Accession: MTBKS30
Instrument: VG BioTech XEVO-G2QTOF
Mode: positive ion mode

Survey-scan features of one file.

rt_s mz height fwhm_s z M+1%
331 154.990 2.6e2 3 - -
331 311.201 2.2e2 1 - -
331 139.112 1.5e2 2 - -
331 202.951 1.5e2 2 - -
331 89.506 1.3e2 2 - -
331 225.144 1.2e2 3 - -
331 569.234 1.1e2 1 - -
331 110.020 3.0e2 3 - -
331 184.984 1.8e2 1 - -
331 453.275 1.5e2 3 - -
331 509.216 1.2e2 2 - -
331 499.306 1.1e2 2 - -
332 156.992 1.1e2 6 - -
332 186.957 2.7e2 2 - -
332 358.227 2.2e2 1 - -
332 439.285 1.5e2 4 - -
332 214.182 1.5e2 3 - -
332 169.123 1.2e2 1 - -
332 358.220 2.0e2 2 - -
332 525.279 1.9e2 1 - -
332 153.130 1.8e2 1 - -
332 111.522 1.4e2 8 - -
332 451.243 1.4e2 1 - -
332 130.049 1.3e2 3 - -
332 190.954 1.9e2 2 - -
332 147.930 1.4e2 2 - -
332 182.986 1.2e2 2 - -
332 526.276 1.1e2 3 - -
332 112.016 3.1e2 1 - -
332 408.272 2.1e2 2 - -
332 157.121 1.4e2 1 - -
332 90.503 1.4e2 7 - -
332 778.352 3.0e2 1 - -
332 158.002 1.5e2 5 - -
333 110.021 3.2e2 2 - -
333 549.218 1.8e2 1 - -
333 224.166 1.8e2 4 - -
333 169.974 1.7e2 2 - -
333 153.126 1.6e2 6 - -
333 556.278 1.6e2 2 - -
333 199.985 1.3e2 1 - -
333 739.357 2.6e2 3 1 31
333 381.136 1.4e2 3 - -
333 548.186 1.1e2 5 - -
334 549.202 2.4e2 2 - -
334 525.269 2.3e2 7 - -
334 451.255 2.2e2 6 - -
334 468.254 1.7e2 5 - -
334 281.159 1.7e2 5 - -
334 107.087 1.2e2 6 - -
334 585.241 3.2e2 5 - -
334 317.171 2.3e2 5 - -
334 299.163 1.5e2 5 - -
335 639.195 3.4e2 6 1 52
335 618.257 3.4e2 6 1 29
335 1121.522 2.9e2 5 - -
335 1085.473 2.7e2 4 - -
335 1104.482 2.3e2 5 - -
335 529.191 2.1e2 5 - -
335 548.211 1.5e2 6 - -
335 450.247 1.3e2 7 - -
337 575.286 1.8e2 5 - -
337 739.195 1.3e2 7 - -
338 431.218 2.1e2 5 - -
338 190.959 1.5e2 1 - -
338 109.102 1.1e2 5 - -
338 594.244 3.7e2 4 - -
339 205.072 1.2e2 2 - -
339 127.039 1.9e2 3 - -
339 153.129 1.6e2 1 - -
339 483.316 2.8e2 3 - -
339 406.210 2.0e2 2 - -
339 441.301 2.0e2 5 - -
339 90.506 1.2e2 3 - -
340 405.278 2.9e2 4 - -
340 576.297 3.5e2 4 - -
340 186.956 2.1e2 3 - -
340 139.114 1.6e2 2 - -
341 128.952 1.6e2 3 - -
341 443.312 1.6e2 2 - -
341 453.260 1.5e2 3 - -
341 407.285 1.5e2 2 - -
341 438.236 1.4e2 2 - -
341 576.332 1.3e2 3 - -
341 99.081 1.2e2 4 - -
341 459.163 3.2e2 2 - -
341 169.975 2.9e2 2 - -
341 425.305 1.8e2 4 - -
341 139.110 1.7e2 12 - -
341 157.120 1.4e2 2 - -
341 534.227 1.4e2 3 - -
341 158.005 1.4e2 3 - -
341 534.306 1.1e2 1 - -
341 546.312 1.1e2 4 - -
342 486.250 3.4e2 2 - -
342 110.020 3.2e2 3 - -
342 467.243 2.2e2 2 - -
342 546.300 1.2e2 2 - -
342 202.949 1.1e2 3 - -
342 459.170 2.0e2 2 - -
